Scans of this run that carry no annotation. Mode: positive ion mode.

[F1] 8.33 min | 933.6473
158.964   44, 220.092   30, 233.113   48, 233.135   29, 247.987   29, 275.118   28, 296.712   29, 322.152   33, 381.184   35, 405.218   30, 447.330   34, 457.326   47, 492.398   29, 617.426   35, 631.430   61, 649.425   55, 659.436   57, 689.457   30, 706.467   30, 802.039   32, 872.634   30, 877.507   28, 886.602   32, 917.655   30, 929.639   55, 930.654   47, 931.629   107, 933.644   999

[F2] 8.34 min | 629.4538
115.112   517, 117.090   545, 173.154   999, 185.133   443, 197.123   241, 211.096   266, 214.157   542, 231.194   585, 249.108   294, 311.219   411, 319.158   266, 345.203   361, 346.202   330, 369.254   503, 371.237   677, 373.197   209, 387.267   383, 427.299   287, 429.277   776, 430.286   230, 445.307   372, 487.318   262, 541.838   237, 543.371   230, 543.411   237, 566.318   216, 627.454   971, 629.460   995

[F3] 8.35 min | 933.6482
119.086   54, 184.887   55, 207.107   78, 217.091   51, 226.953   63, 363.218   55, 367.200   52, 507.359   53, 629.396   71, 631.414   60, 641.432   52, 649.418   55, 662.466   66, 680.467   51, 704.971   51, 706.789   52, 731.459   51, 733.483   58, 770.760   52, 917.602   57, 929.577   62, 929.640   78, 929.707   52, 930.594   79, 930.674   90, 931.631   156, 932.115   64, 933.649   999

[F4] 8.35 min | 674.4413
223.095   53, 415.205   42, 417.220   67, 639.438   49, 640.443   999, 640.945   815, 641.444   306, 641.947   127, 642.454   45, 671.458   122, 672.442   119, 672.485   76

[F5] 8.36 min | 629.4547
115.110   999, 117.090   193, 173.153   665, 174.160   178, 185.132   284, 231.195   477, 255.156   226, 289.238   209, 305.167   149, 311.222   164, 345.204   383, 347.215   168, 369.265   286, 371.237   392, 377.225   342, 387.220   185, 387.282   160, 427.301   270, 429.283   249, 430.285   195, 445.310   270, 485.349   168, 487.323   180, 543.383   170, 544.388   153, 625.420   278, 625.926   276, 627.462   197

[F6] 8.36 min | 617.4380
66.015   29, 127.078   30, 209.134   44, 243.135   25, 272.890   27, 293.696   25, 299.972   26, 315.244   30, 331.147   45, 332.153   37, 333.167   303, 333.225   27, 334.168   67, 334.208   29, 361.195   63, 362.238   26, 405.294   25, 434.238   27, 447.024   28, 462.370   28, 503.332   27, 517.384   35, 573.907   27, 574.897   27, 583.407   25, 613.906   29, 615.424   121, 617.438   999

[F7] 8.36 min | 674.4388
317.179   52, 417.223   75, 640.444   999, 640.944   767, 641.447   376, 641.947   122, 671.452   121, 672.471   62

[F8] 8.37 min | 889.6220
167.113   29, 233.110   28, 247.130   23, 270.170   24, 271.139   24, 295.115   23, 408.901   24, 414.247   24, 456.186   28, 463.242   26, 481.345   24, 501.259   23, 535.345   24, 579.365   27, 601.319   27, 603.349   56, 685.467   34, 690.437   34, 744.868   30, 745.753   24, 783.862   23, 817.582   23, 835.060   24, 885.588   43, 885.630   56, 886.613   83, 887.599   104, 889.620   999

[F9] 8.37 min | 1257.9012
131.082   34, 200.165   38, 209.108   41, 216.918   36, 221.118   32, 226.951   115, 251.122   31, 268.206   31, 271.912   36, 339.052   31, 355.190   29, 387.244   27, 433.025   29, 505.073   29, 595.322   28, 617.416   27, 630.475   31, 643.413   27, 663.455   32, 706.367   34, 739.413   30, 746.807   32, 795.408   41, 873.183   32, 874.429   31, 983.327   31, 1255.922   30, 1257.902   999

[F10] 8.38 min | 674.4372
417.226   49, 640.445   999, 640.944   736, 641.447   280, 641.952   108, 671.478   53

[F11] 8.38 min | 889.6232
129.993   40, 161.152   42, 209.117   66, 265.138   38, 298.105   38, 329.120   44, 332.739   43, 346.207   41, 465.248   43, 561.333   46, 603.339   39, 605.364   46, 615.423   52, 625.412   38, 630.395   95, 631.422   53, 632.431   56, 687.484   58, 703.521   38, 775.478   43, 871.582   43, 885.614   101, 886.618   133, 886.729   42, 887.586   52, 887.628   120, 888.019   42, 889.622   999

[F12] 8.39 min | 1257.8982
124.014   32, 161.033   35, 231.195   44, 362.931   35, 365.077   35, 387.166   35, 462.871   38, 464.476   35, 482.502   33, 487.341   36, 557.786   36, 562.790   41, 624.428   37, 641.467   42, 656.397   33, 664.425   38, 671.611   36, 728.455   34, 774.509   38, 864.385   37, 1221.602   34, 1252.834   43, 1253.149   39, 1253.782   38, 1255.833   54, 1255.896   48, 1255.917   62, 1257.902   999

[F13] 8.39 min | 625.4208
117.091   107, 173.154   322, 185.214   84, 214.157   225, 233.170   101, 311.220   104, 345.206   159, 369.264   105, 371.238   139, 427.313   116, 429.281   288, 485.352   75, 487.323   88, 501.339   72, 545.363   79, 561.399   105, 590.395   90, 591.408   77, 599.395   77, 601.071   82, 602.416   124, 602.434   95, 621.425   82, 622.441   81, 622.455   101, 623.474   280, 623.722   73, 625.421   999

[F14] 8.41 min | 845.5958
175.136   16, 317.175   20, 335.226   17, 376.214   20, 378.183   15, 397.188   15, 518.349   15, 535.402   16, 561.325   20, 565.349   20, 575.394   22, 587.351   20, 589.367   18, 591.414   19, 617.747   15, 647.426   15, 683.412   17, 689.383   15, 747.547   17, 789.563   20, 841.586   19, 841.906   19, 842.046   21, 842.229   17, 842.583   42, 843.034   24, 843.589   52, 845.596   999

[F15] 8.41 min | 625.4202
91.867   54, 173.153   216, 195.061   71, 214.153   93, 225.109   52, 231.201   72, 233.174   73, 243.180   72, 289.239   143, 311.293   52, 345.211   66, 347.272   81, 369.268   100, 371.237   96, 403.686   58, 545.361   61, 557.415   62, 561.419   115, 602.422   102, 603.424   80, 621.452   71, 622.038   63, 622.440   61, 622.477   88, 623.061   57, 623.420   167, 623.474   127, 625.421   999

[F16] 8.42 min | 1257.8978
158.961   33, 226.953   77, 266.970   34, 288.116   32, 356.927   33, 361.193   33, 430.906   65, 465.209   32, 493.131   34, 522.903   41, 529.765   36, 535.258   34, 540.895   33, 544.406   34, 573.183   33, 579.422   35, 581.295   40, 605.395   44, 621.578   33, 647.429   43, 661.442   41, 672.296   36, 687.462   43, 754.353   34, 771.871   33, 787.530   36, 862.871   35, 1257.898   999

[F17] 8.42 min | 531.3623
100.928   123, 143.822   70, 148.939   78, 177.912   72, 225.107   61, 226.953   103, 247.135   85, 249.144   125, 261.148   93, 275.155   78, 332.228   66, 369.265   63, 376.291   70, 377.352   65, 414.368   61, 415.312   97, 420.304   72, 469.413   66, 472.287   70, 475.330   65, 478.261   70, 487.341   63, 515.373   72, 527.579   63, 528.445   72, 529.347   114, 529.383   177, 531.363   999

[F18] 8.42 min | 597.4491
226.948   203, 233.156   108, 245.082   87, 261.192   98, 271.135   98, 273.160   87, 315.154   100, 317.174   171, 319.186   104, 339.187   96, 343.192   151, 343.237   100, 345.128   100, 345.201   216, 397.386   92, 443.351   126, 444.349   114, 519.421   108, 528.292   104, 539.403   104, 561.884   94, 569.480   92, 571.394   134, 594.398   189, 594.443   130, 595.053   102, 595.445   220, 597.447   999

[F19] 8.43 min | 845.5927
158.956   37, 176.150   36, 265.966   36, 278.142   40, 291.138   49, 315.142   51, 337.154   36, 345.213   52, 353.198   37, 461.257   40, 486.389   36, 517.270   39, 559.320   54, 585.342   53, 587.356   72, 603.406   39, 645.404   70, 646.425   37, 751.521   41, 808.007   59, 841.600   45, 841.915   61, 842.568   72, 842.662   39, 843.062   40, 843.578   146, 844.076   64, 845.590   999

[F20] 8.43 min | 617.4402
109.105   26, 153.086   36, 195.066   25, 196.109   30, 215.100   27, 222.961   28, 232.209   29, 249.106   29, 261.152   49, 331.150   86, 333.168   384, 335.183   34, 336.245   29, 358.243   27, 363.208   88, 376.314   29, 379.224   27, 427.337   26, 443.834   30, 507.543   26, 529.389   30, 545.373   30, 573.359   27, 613.725   28, 614.451   31, 615.419   179, 615.477   48, 617.438   999

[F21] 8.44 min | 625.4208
115.115   46, 139.078   43, 173.154   107, 174.113   44, 185.132   39, 211.101   41, 272.204   46, 311.228   54, 345.215   50, 371.247   44, 390.275   39, 428.201   40, 429.285   64, 472.330   39, 485.350   42, 559.391   39, 561.420   54, 562.803   42, 568.849   50, 581.358   42, 602.910   59, 603.410   59, 618.731   41, 622.454   47, 623.426   88, 623.476   108, 623.919   59, 625.421   999

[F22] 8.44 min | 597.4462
121.104   113, 125.062   127, 149.131   97, 153.086   103, 158.963   123, 215.123   103, 315.154   200, 317.174   172, 330.913   115, 345.205   275, 389.258   97, 410.266   123, 420.136   93, 431.090   89, 443.346   174, 447.293   97, 468.375   121, 481.380   91, 488.392   99, 531.390   113, 555.454   99, 577.490   105, 594.638   95, 594.924   109, 595.404   129, 595.465   99, 595.642   131, 597.448   999

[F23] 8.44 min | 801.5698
147.045   22, 210.185   21, 226.955   58, 293.139   35, 351.209   30, 387.213   30, 447.280   21, 461.263   21, 516.297   20, 517.268   45, 519.296   22, 521.257   20, 527.330   19, 545.305   23, 545.345   23, 547.324   24, 547.360   25, 601.388   66, 623.896   26, 643.462   23, 716.801   21, 737.564   20, 745.802   20, 765.513   23, 797.519   21, 799.192   21, 799.547   44, 801.566   999

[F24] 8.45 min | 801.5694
158.968   44, 164.997   17, 167.101   17, 189.090   19, 206.102   20, 224.776   18, 226.948   35, 347.185   23, 391.212   35, 401.213   19, 403.210   26, 417.250   19, 450.288   22, 478.376   19, 517.283   62, 517.331   19, 518.284   21, 519.300   23, 545.334   33, 547.351   20, 548.374   34, 601.389   30, 601.459   19, 602.399   21, 785.536   23, 797.500   27, 799.537   65, 801.569   999

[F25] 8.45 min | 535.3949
152.936   45, 203.175   41, 215.812   39, 226.945   61, 233.118   37, 243.933   51, 249.144   39, 267.155   35, 270.245   44, 277.178   104, 279.153   44, 313.175   42, 328.822   36, 381.190   38, 389.234   40, 399.252   40, 414.421   40, 433.273   38, 466.402   42, 469.370   49, 480.002   37, 516.271   40, 527.826   36, 532.370   47, 533.373   74, 533.410   41, 533.557   47, 535.397   999

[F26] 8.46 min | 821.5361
111.047   90, 161.094   84, 226.944   93, 245.133   82, 282.821   97, 444.853   93, 445.373   90, 457.320   84, 495.303   178, 496.298   87, 497.278   84, 499.346   87, 561.418   122, 563.344   138, 616.581   90, 654.411   99, 709.402   181, 735.530   88, 750.560   90, 799.535   102, 800.564   93, 801.538   85, 803.542   102, 817.547   123, 817.590   152, 818.551   204, 819.597   333, 821.537   999

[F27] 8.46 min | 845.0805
195.102   105, 235.143   82, 249.147   107, 277.153   79, 307.116   90, 351.180   97, 370.236   89, 372.190   78, 379.205   88, 401.241   137, 419.243   78, 502.292   83, 535.364   78, 537.349   81, 587.359   129, 588.348   164, 601.464   85, 640.445   76, 786.552   79, 808.015   77, 815.942   78, 841.562   180, 841.608   182, 842.243   107, 842.580   137, 843.081   93, 843.571   454, 845.084   999

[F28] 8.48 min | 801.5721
158.961   71, 226.951   93, 262.144   68, 297.220   55, 301.173   90, 315.195   58, 333.207   82, 351.340   55, 361.211   62, 459.278   71, 461.250   72, 501.283   126, 516.268   76, 517.277   147, 517.328   105, 519.290   131, 545.378   63, 548.343   59, 567.464   59, 601.372   70, 607.410   57, 645.470   68, 756.894   67, 776.164   55, 784.558   65, 798.526   75, 799.531   173, 801.564   999

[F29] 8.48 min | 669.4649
195.107   31, 203.144   30, 226.952   83, 233.098   39, 239.065   34, 250.118   36, 255.122   57, 304.244   32, 385.200   40, 401.230   37, 409.271   30, 417.219   135, 430.894   34, 604.415   36, 618.911   31, 632.424   32, 632.913   31, 640.438   80, 640.950   90, 650.666   35, 665.550   35, 666.454   32, 666.509   36, 666.789   63, 667.460   66, 667.496   85, 667.578   45, 669.464   999

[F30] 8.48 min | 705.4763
90.979   42, 153.057   43, 158.965   66, 226.918   42, 226.950   324, 264.173   46, 278.181   52, 330.327   47, 360.410   50, 362.930   59, 419.235   109, 447.265   44, 519.326   44, 531.400   43, 571.065   45, 629.466   44, 651.412   49, 668.454   40, 669.467   214, 669.964   108, 687.457   62, 701.438   40, 701.499   112, 701.584   51, 702.379   56, 702.497   219, 703.504   341, 705.481   999

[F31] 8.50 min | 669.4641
154.008   13, 167.103   13, 183.117   14, 229.149   14, 265.964   20, 311.293   20, 315.154   13, 373.191   14, 385.211   13, 387.219   14, 389.231   19, 391.232   14, 415.199   13, 415.321   26, 416.212   14, 417.222   40, 418.226   27, 433.426   13, 457.316   13, 510.427   16, 640.445   18, 642.893   15, 666.467   29, 667.061   14, 667.135   24, 667.470   46, 667.942   15, 669.466   999

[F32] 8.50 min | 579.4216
109.103   86, 129.989   109, 166.048   96, 197.981   92, 209.165   105, 223.136   107, 239.126   100, 254.254   117, 262.276   84, 263.111   98, 267.165   119, 296.154   90, 302.173   94, 307.189   90, 314.263   94, 318.185   86, 319.193   100, 321.168   123, 345.242   109, 366.655   102, 389.206   111, 513.387   96, 523.375   86, 556.020   125, 575.388   107, 576.412   209, 577.437   230, 579.422   999

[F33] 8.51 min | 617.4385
52.025   32, 115.052   32, 135.117   34, 161.134   42, 184.889   44, 191.150   34, 192.996   35, 279.087   31, 305.244   32, 314.302   32, 319.228   34, 323.120   34, 333.170   164, 334.167   61, 335.182   55, 347.220   47, 360.187   32, 363.214   77, 389.454   34, 573.467   32, 582.405   36, 583.409   33, 603.415   67, 603.917   32, 614.439   35, 614.739   36, 615.435   77, 617.438   999

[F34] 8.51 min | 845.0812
191.045   84, 227.926   75, 243.141   87, 251.169   73, 265.959   89, 269.948   75, 307.151   138, 358.212   82, 391.163   95, 476.757   70, 501.306   72, 531.397   76, 561.295   84, 561.342   80, 587.355   110, 607.508   75, 724.450   72, 741.451   75, 807.996   75, 808.044   90, 826.987   80, 841.575   139, 841.634   98, 842.245   138, 842.586   214, 843.249   75, 843.576   677, 845.078   999

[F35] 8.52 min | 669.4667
129.986   8, 226.953   15, 283.260   8, 387.209   6, 389.222   5, 391.257   6, 415.205   6, 417.223   16, 605.454   5, 640.446   10, 654.445   5, 666.473   6, 667.468   14, 667.953   6, 669.466   999

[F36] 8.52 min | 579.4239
107.082   112, 134.844   105, 171.101   144, 200.953   93, 209.078   120, 223.130   98, 239.134   105, 239.163   100, 240.128   93, 265.118   105, 265.176   105, 294.179   151, 295.155   134, 320.190   164, 325.168   103, 342.303   107, 375.038   95, 378.783   132, 420.768   100, 447.315   103, 516.668   107, 561.383   105, 563.411   112, 576.415   215, 576.498   132, 577.393   210, 577.450   252, 579.420   999

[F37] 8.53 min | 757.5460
137.098   62, 226.945   91, 237.109   66, 265.965   93, 289.139   72, 305.128   64, 345.201   65, 375.215   71, 391.202   102, 401.228   130, 431.228   63, 451.335   67, 459.299   83, 499.273   64, 500.279   61, 501.284   361, 502.283   66, 503.298   86, 602.904   66, 603.422   65, 660.748   62, 699.462   70, 727.654   64, 753.504   72, 753.540   62, 755.008   66, 755.504   152, 757.540   999

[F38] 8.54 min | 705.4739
195.090   45, 226.951   239, 265.964   102, 294.934   50, 317.171   58, 362.928   90, 417.227   70, 418.231   106, 430.917   140, 474.302   53, 631.438   77, 643.447   62, 647.501   61, 668.456   86, 668.944   77, 669.468   999, 669.967   792, 670.179   77, 670.469   414, 670.972   168, 683.757   46, 689.465   55, 701.496   231, 701.971   62, 702.505   303, 702.992   61, 703.500   382, 705.476   957

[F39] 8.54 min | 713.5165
182.842   23, 289.156   21, 313.192   22, 349.203   25, 361.240   63, 401.284   23, 417.226   24, 429.273   35, 431.201   30, 433.228   21, 459.263   34, 460.229   23, 483.270   20, 487.318   23, 504.357   25, 513.339   40, 533.827   20, 539.350   20, 629.422   29, 669.973   30, 688.108   25, 695.404   25, 709.509   22, 710.564   28, 711.279   21, 711.483   28, 711.532   21, 713.515   999

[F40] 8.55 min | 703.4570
226.954   79, 362.930   87, 417.223   66, 419.243   41, 430.915   46, 445.264   50, 668.463   43, 669.465   999, 669.966   588, 670.467   190, 670.973   95, 699.473   60, 700.468   48, 700.507   58, 701.497   373

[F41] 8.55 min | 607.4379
178.130   165, 197.084   115, 239.128   176, 254.118   121, 256.208   121, 263.198   134, 304.150   136, 305.001   163, 305.192   115, 307.185   115, 321.154   134, 347.229   176, 348.189   129, 349.237   215, 363.304   131, 367.218   136, 370.273   115, 434.349   212, 559.430   121, 567.691   134, 587.973   115, 600.831   126, 602.484   123, 604.445   231, 604.751   144, 605.439   708, 605.813   147, 607.440   999

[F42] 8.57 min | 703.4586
226.951   61, 417.225   91, 668.450   45, 669.464   999, 669.967   780, 670.467   305, 670.967   190, 700.473   40, 701.494   250

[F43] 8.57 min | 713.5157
133.993   99, 137.133   101, 237.135   107, 265.953   125, 359.225   110, 387.212   110, 389.238   121, 417.217   125, 419.251   107, 425.751   110, 431.199   121, 431.254   141, 433.223   152, 459.272   128, 535.385   108, 559.404   114, 603.407   112, 604.350   101, 629.444   107, 630.963   103, 633.868   99, 645.462   130, 648.448   101, 669.461   247, 669.972   206, 711.471   108, 711.526   103, 713.513   999

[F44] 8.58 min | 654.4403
173.156   108, 185.136   135, 205.226   40, 206.145   40, 214.157   75, 243.174   76, 267.158   44, 268.743   41, 272.194   71, 362.930   49, 369.261   106, 371.245   87, 399.205   47, 401.229   453, 402.236   110, 556.662   42, 559.392   55, 589.439   63, 618.091   45, 618.438   63, 631.934   53, 651.414   62, 651.470   97, 651.515   133, 652.449   137, 652.520   74, 652.758   42, 654.441   999

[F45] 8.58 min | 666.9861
663.477   999, 664.482   628, 665.464   654

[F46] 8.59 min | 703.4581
226.951   75, 417.225   74, 669.465   999, 669.966   771, 670.467   381, 670.965   96, 671.467   44, 700.475   41, 701.494   193

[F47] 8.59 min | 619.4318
118.973   88, 129.986   134, 170.095   77, 207.171   80, 209.079   196, 211.079   99, 223.132   80, 228.139   86, 235.130   80, 263.162   163, 266.012   75, 299.686   83, 307.195   130, 345.168   90, 361.201   104, 361.240   90, 363.204   77, 496.829   79, 534.443   101, 573.434   112, 582.416   146, 603.260   83, 603.411   110, 603.899   97, 616.427   173, 616.915   86, 617.434   310, 619.434   999

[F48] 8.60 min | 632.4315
158.963   197, 167.074   97, 226.951   212, 263.120   92, 276.115   88, 333.164   145, 335.177   111, 336.212   135, 362.932   127, 363.266   91, 375.213   92, 377.247   105, 405.177   103, 430.917   103, 470.270   89, 505.360   89, 568.402   95, 575.418   122, 581.352   118, 589.758   91, 596.957   100, 609.008   89, 610.752   103, 629.438   298, 630.056   100, 630.431   143, 630.476   272, 632.440   999

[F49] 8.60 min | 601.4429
74.951   89, 136.166   64, 149.092   76, 158.962   84, 183.103   75, 226.952   62, 257.221   85, 274.726   68, 315.156   180, 315.189   93, 317.172   999, 317.273   65, 318.175   124, 319.190   82, 320.188   81, 321.192   90, 331.245   90, 345.200   151, 345.231   64, 346.201   68, 347.222   160, 348.215   64, 359.195   85, 517.373   75, 533.367   67, 581.045   103, 599.423   244, 601.440   569

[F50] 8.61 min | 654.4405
115.114   42, 173.155   141, 185.132   95, 214.158   58, 226.944   46, 231.192   54, 255.151   46, 311.219   52, 339.256   42, 369.260   42, 373.200   44, 387.274   65, 399.213   40, 401.229   999, 402.232   134, 402.287   54, 411.365   51, 412.361   70, 429.279   47, 445.311   57, 485.343   40, 563.392   41, 632.438   50, 651.434   41, 651.505   45, 652.450   56, 654.444   910

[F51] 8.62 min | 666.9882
173.153   999, 226.952   840, 243.171   531, 253.108   500, 632.422   549, 663.455   726, 663.479   613, 664.488   699, 665.477   690

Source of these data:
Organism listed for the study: Homo sapiens
MS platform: maXis
Study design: Swab samples were collected from a laptop surface and analysed by LC-MS/MS to profile surface chemistry.
Preparation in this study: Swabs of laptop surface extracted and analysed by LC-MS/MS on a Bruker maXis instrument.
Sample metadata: setting: laptop surface; material: laptop surface swab
Dataset: laptop v3
Repository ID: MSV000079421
